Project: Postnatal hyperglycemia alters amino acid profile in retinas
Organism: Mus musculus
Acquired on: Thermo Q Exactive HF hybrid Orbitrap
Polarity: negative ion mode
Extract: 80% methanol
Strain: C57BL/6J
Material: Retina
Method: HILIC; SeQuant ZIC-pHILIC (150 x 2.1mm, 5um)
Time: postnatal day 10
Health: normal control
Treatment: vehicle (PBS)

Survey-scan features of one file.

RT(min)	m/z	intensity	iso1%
6.91	333.093	2.6e4	-
6.91	310.137	2.4e4	-
6.93	300.110	7.4e4	-
6.93	250.038	5.2e4	-
6.93	116.034	4.0e4	-
6.93	88.792	2.2e4	-
6.93	133.886	1.8e4	-
6.93	165.039	1.5e4	-
6.95	199.037	1.5e5	-
6.95	121.051	1.5e5	-
6.95	91.029	1.4e5	-
6.95	171.066	1.4e5	-
6.95	159.066	1.4e5	-
6.95	120.055	1.3e5	-
6.95	147.066	1.3e5	-
6.95	110.035	1.2e5	-
6.95	150.066	1.1e5	-
6.95	157.051	1.1e5	-
6.95	177.077	9.8e4	-
6.95	130.040	9.5e4	-
6.95	175.061	8.5e4	-
6.95	162.066	8.3e4	-
6.95	134.035	8.2e4	-
6.95	105.045	7.6e4	-
6.95	216.088	7.4e4	-
6.95	108.019	7.3e4	-
6.95	107.024	7.1e4	-
6.95	202.072	7.1e4	-
6.95	198.077	6.5e4	-
6.95	172.062	6.0e4	-
6.95	187.061	5.9e4	-
6.95	162.077	5.3e4	-
6.95	146.071	5.2e4	-
6.95	144.055	4.8e4	-
6.95	190.072	4.8e4	-
6.95	243.099	4.4e4	-
6.95	200.093	4.0e4	-
6.95	185.081	3.5e4	-
6.95	190.988	3.4e4	-
6.95	452.075	2.9e4	-
6.95	191.093	2.7e4	-
6.95	106.060	2.6e4	-
6.95	226.267	2.0e4	-
6.95	180.032	2.0e4	-
6.95	172.986	1.5e4	-
6.97	294.048	5.8e4	-
6.97	161.064	4.6e4	-
6.97	129.091	4.3e4	-
6.97	381.116	3.5e4	-
6.97	174.077	3.2e4	-
6.97	157.131	2.8e4	-
6.97	233.154	2.4e4	-
7.00	346.119	9.9e4	-
7.00	308.996	7.0e4	-
7.00	91.030	6.4e4	-
7.00	211.008	5.0e4	-
7.00	133.030	3.2e4	-
7.00	318.081	3.1e4	-
7.00	89.254	3.1e4	-
7.00	445.055	2.4e4	-
7.00	412.970	2.4e4	-
7.00	701.168	2.1e4	-
7.02	329.036	1.2e5	-
7.02	162.022	5.9e4	-
7.02	609.093	5.8e4	-
7.02	290.982	4.3e4	-
7.02	88.792	4.2e4	-
7.02	187.086	4.0e4	-
7.02	309.025	4.0e4	-
7.02	905.064	4.0e4	-
7.02	279.342	3.1e4	-
7.02	98.966	2.7e4	-
7.02	134.022	1.9e4	-
7.04	223.963	5.6e4	-
7.04	188.060	5.5e4	-
7.04	100.563	2.6e4	-
7.04	115.443	2.3e4	-
7.04	157.132	2.0e4	-
7.04	198.953	1.9e4	-
7.06	223.039	1.2e5	-
7.06	226.083	8.7e4	-
7.06	222.854	8.5e4	-
7.06	269.979	5.5e4	-
7.06	504.140	3.0e4	-
7.06	157.129	2.9e4	-
7.08	287.989	1.5e5	-
7.08	219.013	1.2e5	-
7.08	179.055	1.1e5	-
7.08	473.054	8.6e4	-
7.08	289.985	7.7e4	-
7.08	90.011	7.3e4	-
7.08	628.512	4.1e4	-
7.08	201.057	4.0e4	-
7.08	353.541	3.3e4	-
7.08	133.886	2.8e4	-
7.11	115.020	7.7e4	-
7.11	161.045	6.7e4	-
7.11	222.851	5.4e4	-
7.11	226.267	3.8e4	-
7.11	461.765	3.6e4	-
7.11	247.044	2.9e4	-
7.11	88.386	2.9e4	-
7.11	225.062	2.8e4	-
7.11	267.109	2.7e4	-
7.11	353.545	2.7e4	-
7.11	366.963	2.1e4	-
7.11	69.836	2.0e4	-
7.11	172.986	2.0e4	-
7.13	146.045	1.5e5	-
7.13	337.015	1.2e5	-
7.13	148.050	1.2e5	-
7.13	133.051	1.1e5	-
7.13	173.082	7.4e4	-
7.13	130.040	6.1e4	-
7.13	204.087	4.3e4	-
7.13	135.066	4.1e4	-
7.13	461.772	3.2e4	-
7.13	88.792	2.2e4	-
7.13	78.293	1.9e4	-
7.15	129.018	1.3e5	-
7.15	192.997	6.7e4	-
7.15	170.996	4.5e4	-
7.15	94.996	3.8e4	-
7.15	88.793	3.6e4	-
7.15	133.887	1.6e4	-
7.17	260.096	9.7e4	-
7.17	236.997	6.2e4	-
7.17	124.000	3.7e4	-
7.17	377.008	2.7e4	-
7.17	324.074	2.4e4	-
7.19	96.976	9.9e4	-
7.19	154.946	7.2e4	-
7.19	262.977	4.8e4	-
7.19	232.924	4.2e4	-
7.19	336.898	3.8e4	-
7.19	302.970	3.5e4	-
7.19	121.028	3.5e4	-
7.19	174.954	2.9e4	-
7.19	104.042	2.8e4	-
7.19	206.046	2.2e4	-
7.21	152.001	1.4e5	-
7.21	166.956	4.8e4	-
7.21	173.956	4.0e4	-
7.21	235.039	4.0e4	-
7.21	258.921	2.4e4	-
7.21	147.029	2.0e4	-
7.21	237.087	1.7e4	-
7.23	89.039	1.3e5	-
7.23	188.938	7.1e4	-
7.23	162.959	6.0e4	-
7.23	88.978	6.0e4	-
7.23	194.939	4.6e4	-
7.23	241.990	2.8e4	-
7.23	304.052	2.2e4	-
7.23	168.049	2.0e4	-
7.23	145.982	1.8e4	-
7.23	185.154	1.7e4	-
7.25	228.931	4.6e4	-
7.25	122.966	4.6e4	-
7.25	184.967	3.0e4	-
7.25	156.954	2.2e4	-
7.25	298.913	1.9e4	-
7.28	134.972	2.8e4	-
7.28	215.064	2.7e4	-
7.30	313.930	5.8e4	19
7.30	101.980	4.7e4	-
7.30	236.952	3.4e4	22
7.30	207.944	2.8e4	-
7.30	196.866	2.4e4	-
7.30	212.834	2.1e4	-
7.30	214.832	1.7e4	-
7.32	146.996	2.6e4	-
7.32	237.950	2.3e4	-
7.32	273.076	2.2e4	-
7.34	171.067	5.4e4	-
7.34	159.067	4.9e4	-
7.34	157.051	4.9e4	-
7.34	329.047	4.4e4	-
7.34	130.040	4.0e4	-
7.34	213.089	2.4e4	-
7.36	221.011	3.6e4	-
7.36	231.943	3.6e4	-
7.36	374.032	2.8e4	-
7.36	225.926	2.4e4	-
7.36	195.049	1.8e4	-
7.36	339.927	1.6e4	-
7.36	251.999	1.6e4	-
7.39	116.034	9.0e4	-
7.39	187.035	7.0e4	-
7.39	209.948	3.9e4	-
7.39	136.100	3.8e4	-
7.39	148.969	3.0e4	-
7.39	294.094	2.7e4	-
7.39	437.028	2.2e4	-
7.39	256.067	1.9e4	-
7.39	147.962	1.7e4	-
7.41	213.012	3.8e4	-
7.41	124.983	3.2e4	-
7.41	328.099	1.6e4	-
7.44	236.004	9.4e4	-
7.44	189.003	9.4e4	-
7.44	150.920	6.8e4	-
7.44	231.098	5.4e4	-
7.44	152.918	3.1e4	-
7.44	620.132	2.6e4	-
7.44	135.057	2.6e4	-
7.44	165.031	2.1e4	-
7.44	642.114	1.8e4	-
7.44	131.083	1.7e4	-
7.47	411.126	5.4e4	-
7.47	533.185	5.2e4	-
7.47	150.016	4.9e4	-
7.47	357.089	4.8e4	-
7.47	130.059	3.9e4	-
7.47	196.072	3.1e4	-
7.47	418.098	2.7e4	-
7.47	449.116	2.3e4	-
7.47	129.031	2.1e4	-
7.49	128.008	7.7e4	-
7.49	191.030	7.6e4	-
7.49	89.008	7.4e4	-
7.49	332.073	3.7e4	-
7.49	94.996	2.7e4	-
7.49	125.034	1.8e4	-
7.51	266.996	1.4e5	-
7.51	145.051	1.4e5	-
7.51	91.029	9.5e4	-
7.51	131.035	9.5e4	-
7.51	89.039	8.2e4	-
7.51	148.050	7.5e4	-
7.51	171.067	5.5e4	-
7.51	157.051	5.3e4	-
7.51	105.045	4.4e4	-
7.51	147.066	4.0e4	-
7.51	135.002	3.8e4	-
7.51	130.040	3.7e4	-
7.51	118.040	3.7e4	-
7.51	177.077	3.6e4	-
7.51	331.066	3.5e4	-
7.51	162.066	3.3e4	-
7.51	97.039	3.1e4	-
7.51	190.072	3.0e4	-
7.51	202.072	2.7e4	-
7.51	216.088	2.4e4	-
7.51	160.050	1.8e4	-
7.51	225.088	1.8e4	-
7.54	160.097	9.3e4	-
7.54	122.035	8.7e4	-
7.54	121.039	5.1e4	-
7.54	90.009	4.7e4	-
7.54	189.077	3.3e4	-
7.54	106.059	2.1e4	-
7.54	214.072	1.9e4	-
7.54	211.073	1.7e4	-
7.54	201.077	1.6e4	-
7.54	184.061	1.6e4	-
7.54	212.093	1.6e4	-
7.54	322.114	1.6e4	-
7.54	330.175	1.6e4	-
7.56	243.062	8.2e4	-
7.56	128.061	7.6e4	-
7.56	93.018	3.6e4	-
7.56	113.988	2.5e4	-
7.56	187.084	1.9e4	-
7.59	202.107	1.3e5	14
7.59	158.117	9.9e4	-
7.59	136.050	9.6e4	-
7.59	386.120	8.6e4	19
7.59	108.019	6.1e4	-
7.59	68.013	4.5e4	-
7.59	155.009	3.5e4	-
7.59	161.046	3.2e4	-
7.59	220.118	3.1e4	-
7.59	176.055	2.9e4	-
7.59	152.045	2.1e4	-
7.59	99.019	2.1e4	-
7.59	146.071	2.1e4	-
7.59	329.960	1.8e4	-
7.59	200.093	1.7e4	-
7.59	905.063	1.7e4	-
7.59	140.045	1.7e4	-
7.59	492.171	1.5e4	-
7.61	664.197	4.4e4	-
7.61	307.104	2.8e4	-
7.61	266.914	2.4e4	-
7.61	628.515	2.2e4	-
7.61	281.088	2.1e4	-
7.61	248.973	1.9e4	-
7.63	204.087	7.6e4	12
7.63	129.031	4.7e4	-
7.63	323.030	2.8e4	-
7.63	222.861	2.8e4	-
7.66	136.027	1.1e5	-
7.66	137.023	7.9e4	-
7.66	738.270	5.8e4	34
7.66	478.161	3.0e4	-
7.66	307.065	2.4e4	-
7.66	265.878	1.7e4	-
7.66	177.040	1.6e4	-
7.66	237.091	1.5e4	-
7.68	257.078	2.4e4	-
7.68	91.005	1.8e4	-
7.70	290.058	3.1e4	-
7.70	352.058	2.8e4	-
7.70	222.857	2.6e4	-
7.70	131.034	2.5e4	-
7.70	266.836	2.4e4	-
7.70	372.104	1.7e4	-
7.72	302.000	6.5e4	-
7.72	139.050	5.2e4	-
7.72	352.059	2.7e4	-
7.72	267.232	2.4e4	-
7.72	239.139	2.0e4	-
7.72	84.019	1.8e4	-
7.75	163.061	8.6e4	-
7.75	131.035	7.1e4	-
7.75	133.051	6.5e4	-
7.75	136.050	6.4e4	-
7.75	148.050	6.3e4	-
7.75	121.051	6.1e4	-
7.75	135.058	6.0e4	-
7.75	122.035	5.6e4	-
7.75	825.218	5.3e4	37
7.75	159.067	4.8e4	-
7.75	177.077	4.5e4	-
7.75	157.051	4.4e4	-
7.75	147.066	4.3e4	-
7.75	149.046	3.4e4	-
7.75	134.035	3.1e4	-
7.75	144.055	2.1e4	-
7.75	172.062	1.9e4	-
7.75	158.046	1.7e4	-
7.75	538.162	1.7e4	-
7.75	216.088	1.5e4	-
7.77	303.050	2.8e4	-
7.77	543.140	2.4e4	-
7.79	253.049	6.1e4	-
7.79	384.152	5.7e4	-
7.79	388.136	5.7e4	-
7.79	250.039	5.2e4	-
7.79	280.086	5.1e4	-
7.79	558.140	4.3e4	-
7.79	847.200	2.2e4	64
7.79	112.039	1.9e4	-
7.79	457.085	1.8e4	-
7.79	441.038	1.7e4	-
7.81	455.153	5.9e4	22
7.81	171.066	1.7e4	-
7.84	140.985	2.8e4	-
7.84	130.059	2.5e4	-
7.84	135.059	2.2e4	-
7.84	652.234	1.8e4	-
7.86	394.985	7.0e4	12
7.86	412.110	6.1e4	19
7.86	136.100	3.0e4	-
7.86	130.113	2.5e4	-
7.86	579.118	2.3e4	-
7.86	182.012	2.2e4	-
7.86	449.024	1.6e4	-
7.88	329.047	6.6e4	-
7.90	414.126	7.3e4	18
7.90	406.134	2.0e4	-
7.90	361.037	1.9e4	-
7.90	395.019	1.5e4	-
7.93	316.738	8.8e4	-
7.93	224.803	5.2e4	-
7.93	199.071	3.0e4	-
7.93	82.029	3.0e4	-
7.95	217.835	1.0e5	-
7.95	192.033	6.1e4	-
7.95	188.904	4.6e4	-
7.95	94.962	3.8e4	-
7.95	318.737	3.4e4	-
7.95	320.161	3.0e4	-
7.95	317.995	2.5e4	-
7.95	226.801	2.3e4	-
7.95	206.836	1.8e4	-
7.98	493.145	3.5e4	22
7.98	146.077	1.7e4	-
8.01	98.024	1.2e5	-
8.01	337.044	1.2e5	10
8.01	320.011	7.0e4	-
8.01	180.008	3.3e4	-
8.01	328.022	3.2e4	-
8.01	471.163	2.2e4	-
8.01	168.027	2.0e4	-
8.03	322.008	1.4e5	-
8.03	203.067	1.1e5	6
8.03	116.034	1.1e5	-
8.03	116.927	5.1e4	-
8.03	188.035	4.8e4	-
8.03	244.031	2.2e4	-
8.03	203.135	2.2e4	-
8.03	194.905	2.2e4	-
8.03	104.034	2.0e4	-
8.03	173.056	2.0e4	-
8.03	319.076	1.9e4	-
8.03	162.076	1.7e4	-
8.03	323.008	1.7e4	-
8.05	374.115	5.0e4	16
